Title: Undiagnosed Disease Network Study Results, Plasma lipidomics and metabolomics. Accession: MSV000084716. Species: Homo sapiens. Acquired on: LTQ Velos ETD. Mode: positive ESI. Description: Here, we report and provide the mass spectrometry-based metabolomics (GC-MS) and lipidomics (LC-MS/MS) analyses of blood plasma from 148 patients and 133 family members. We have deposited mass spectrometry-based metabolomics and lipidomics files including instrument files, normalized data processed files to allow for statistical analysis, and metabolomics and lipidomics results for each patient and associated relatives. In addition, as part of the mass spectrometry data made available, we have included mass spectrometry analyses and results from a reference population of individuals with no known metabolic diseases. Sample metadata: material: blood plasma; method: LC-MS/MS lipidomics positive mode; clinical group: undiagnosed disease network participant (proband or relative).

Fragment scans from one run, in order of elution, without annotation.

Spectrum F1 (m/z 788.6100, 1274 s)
183.9913	999
185.0301	225
186.0004	60
504.2552	35

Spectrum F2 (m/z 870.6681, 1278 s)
184.0744	47
811.5125	119
812.5101	999
852.5976	24

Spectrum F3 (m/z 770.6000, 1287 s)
184.0185	860
504.3389	85
506.3406	28
564.5482	33
586.4568	32
629.5275	63
709.5312	84
710.5044	999
711.4894	420

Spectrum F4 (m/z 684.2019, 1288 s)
147.0658	80
149.0450	288
167.0556	37
207.0325	90
209.0118	22
221.0846	481
223.0639	70
225.0431	292
239.0952	140
266.9993	98
281.0514	183
285.0099	177
295.1034	37
299.0621	130
324.9866	24
341.0180	999
355.0704	685
359.0289	756
400.9848	180
415.0369	38
418.9955	48
429.0888	432
475.0034	80
489.0564	29

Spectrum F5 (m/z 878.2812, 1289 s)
237.0862	279
311.1200	44
355.0766	21
533.1571	25
607.1456	89
828.5750	253
829.2124	999

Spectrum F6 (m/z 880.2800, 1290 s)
163.0606	45
207.0691	22
223.0639	36
237.0795	999
238.0799	273
239.0759	215
311.0981	58
312.0998	22

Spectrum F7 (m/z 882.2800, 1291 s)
163.0604	50
223.0644	36
225.0581	21
237.0794	999
238.0800	433
239.0759	549
240.0773	94
241.0723	42
311.0973	44
312.0997	26
313.0957	45

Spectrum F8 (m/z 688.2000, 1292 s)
223.1523	31
269.2011	34
341.0864	54
342.0959	89
343.0404	158
344.0593	65
345.0538	80
355.0479	75
356.0777	101
357.1021	232
358.1630	119
359.0776	118
361.0399	34
429.0631	176
430.0983	277
431.0811	999
432.0780	540
433.0642	968
447.1656	27
448.7435	48
671.0076	25

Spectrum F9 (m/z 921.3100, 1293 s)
357.3218	34
409.2902	90
470.9237	164
490.3868	128
492.5984	40
517.3116	33
587.3409	123
611.4303	190
621.5905	80
639.3768	32
640.5037	54
647.6292	70
651.4199	74
652.1975	47
682.3612	161
688.5057	24
727.5864	214
733.6364	31
743.9623	73
747.9981	149
776.7646	80
780.8636	140
797.7281	125
828.7458	247
835.6546	999
836.6677	506
844.8038	148
849.0152	216
860.5401	278
861.5628	364
862.5450	200
882.6796	52
899.7704	215
902.0195	230
903.6695	130

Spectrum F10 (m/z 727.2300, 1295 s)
224.7934	348
246.1015	801
265.2832	103
336.7615	471
341.2768	458
354.3932	148
390.4083	563
391.2668	233
392.3354	951
393.4351	156
406.6922	368
413.1846	407
449.3347	512
463.5172	109
468.5067	238
475.2362	119
493.2504	430
544.6978	244
551.6945	51
562.5206	813
586.4583	339
629.7696	81
639.7023	461
645.8206	310
651.5215	125
666.5922	181
667.5589	807
668.6968	156
669.3458	77
683.5444	592
690.8737	133
691.5274	361
696.5268	142
708.4086	251
709.5283	999
710.9371	227

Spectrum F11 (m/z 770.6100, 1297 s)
184.0253	910
364.2625	33
407.3095	26
502.3354	103
508.3772	32
629.5362	999
710.5233	184
711.4938	68

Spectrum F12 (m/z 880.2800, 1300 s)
163.0605	46
223.0633	40
237.0795	999
238.0801	253
239.0760	232
311.0980	53
313.0949	20

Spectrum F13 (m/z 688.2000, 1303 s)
91.9672	108
149.0446	454
151.0418	144
207.0347	95
221.0843	445
222.0840	197
223.0805	427
225.0428	334
227.0391	181
239.0966	123
283.0470	231
285.0079	126
286.0081	153
286.1551	102
287.0045	169
301.0559	152
341.0171	332
342.0183	286
343.0152	999
344.0146	463
345.0140	375
348.7192	105
355.0678	192
356.0730	223
357.0686	810
358.0688	262
359.0343	311
360.0294	290
361.0264	873
362.0231	174
363.0238	413
431.0854	395
432.0874	301
433.0871	251
463.4157	95
669.4388	134

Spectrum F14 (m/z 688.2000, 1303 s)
147.1106	20
221.1134	60
223.0669	61
269.0994	29
299.1296	32
341.0418	46
342.0585	76
343.0315	266
344.0255	74
345.0375	92
355.1196	31
356.1741	113
357.1334	315
358.0637	95
359.1413	140
361.1339	74
429.0291	118
430.0977	338
431.1326	999
432.0511	577
433.0278	950
447.2039	51
448.0205	37
503.4281	46
626.7142	21
627.6497	32
655.1221	51
657.3893	27
669.6035	125
670.6797	85
671.5489	26

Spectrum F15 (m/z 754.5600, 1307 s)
294.2879	25
295.3582	23
361.2424	171
362.2388	257
363.2300	158
392.2612	686
393.2560	999
394.2447	544
613.5991	26
735.5111	59
736.4877	262

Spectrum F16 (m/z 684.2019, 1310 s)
147.0658	80
149.0451	307
167.0557	42
207.0325	100
221.0847	476
223.0640	65
225.0433	269
239.0955	138
266.2842	28
266.9992	95
281.0516	189
285.0100	208
295.1031	35
299.0623	135
324.9864	28
341.0181	999
355.0706	726
359.0291	779
400.9850	165
415.0375	41
418.9960	42
429.0890	419
475.0038	77
489.0565	35

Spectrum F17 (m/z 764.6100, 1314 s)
184.0285	999
185.0084	292
186.0385	107

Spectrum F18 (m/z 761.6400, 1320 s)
183.9725	999
184.9846	299
185.9995	130
742.4935	26
743.5364	216

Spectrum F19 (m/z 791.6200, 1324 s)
124.9998	33
184.0735	999
185.0770	299
186.0779	193
187.0814	21

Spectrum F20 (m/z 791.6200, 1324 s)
184.0169	999
185.0063	311
186.0329	186
576.6522	36
732.6575	35
761.9492	46
781.8497	39
782.7218	36

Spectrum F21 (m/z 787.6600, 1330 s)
183.9936	999
185.0371	237
186.0177	78
768.5771	34
769.6382	188

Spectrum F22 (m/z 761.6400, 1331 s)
183.9929	999
184.9832	294
185.9964	94
637.5084	22
742.3098	22
743.5481	194

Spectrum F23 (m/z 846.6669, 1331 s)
104.1069	80
111.9663	67
141.0860	73
141.9099	58
146.9819	353
183.0696	69
184.0733	999
330.6934	71
340.9474	57
346.7107	61
466.4823	72
468.0533	62
519.0925	65
532.4296	61
545.8451	80
575.7854	62
619.7156	61
641.5887	154
661.5935	66
663.5704	183
693.9050	64
739.0991	72
787.5625	341

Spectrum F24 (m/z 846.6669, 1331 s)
184.0025	29
237.0097	24
279.0749	40
530.3671	37
531.2891	53
532.1171	27
631.3008	24
633.9772	21
641.6638	22
661.5223	335
663.6718	65
664.5565	122
705.2646	21
782.6512	33
786.4542	103
787.4647	999
788.5347	588
797.1401	53
807.7147	53
808.6602	24
816.1705	164
817.0286	40
818.1545	55
828.6893	33
833.6260	27
834.5001	22
837.2551	94

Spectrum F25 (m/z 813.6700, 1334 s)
183.9985	999
184.9808	238
186.0083	75
794.6168	63
795.5674	232

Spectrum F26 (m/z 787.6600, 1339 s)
184.0056	999
184.9902	245
186.0603	78
768.5544	46
769.5326	192

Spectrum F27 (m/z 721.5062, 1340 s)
184.0736	999
185.0775	55
208.8486	32
218.2155	35
231.8557	37
301.2381	45
402.1085	38
403.2970	63
412.3033	182
416.3117	63
425.3120	217
425.8139	98
531.3477	39
533.9146	49
652.2773	43

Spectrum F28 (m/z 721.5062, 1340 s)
183.9613	999
235.1747	102
297.2811	124
313.1986	100
337.3063	204
339.2422	151
353.3098	114
401.1406	93
412.4299	512
422.4416	95
425.1909	953
425.8140	240
459.2493	90
465.2617	87
473.4427	89
550.3583	84
575.4515	101
580.4791	676
597.3550	200
605.2943	145
657.6576	120
658.5808	128
661.4461	584
663.3729	332
675.5272	147
678.3498	137
684.9443	163
685.7286	182
691.3336	90
692.0803	84
693.1670	92
694.6776	95
702.5251	237
703.5146	750
704.4641	333
711.7830	179

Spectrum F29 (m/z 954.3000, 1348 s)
163.0608	44
207.0688	25
223.0641	53
237.0797	999
238.0803	250
239.0762	196
311.0984	53

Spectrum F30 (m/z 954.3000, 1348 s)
237.0520	144
238.0529	43
239.0619	31
609.2062	24
682.2120	27
683.1455	58
904.2755	227
905.1851	999
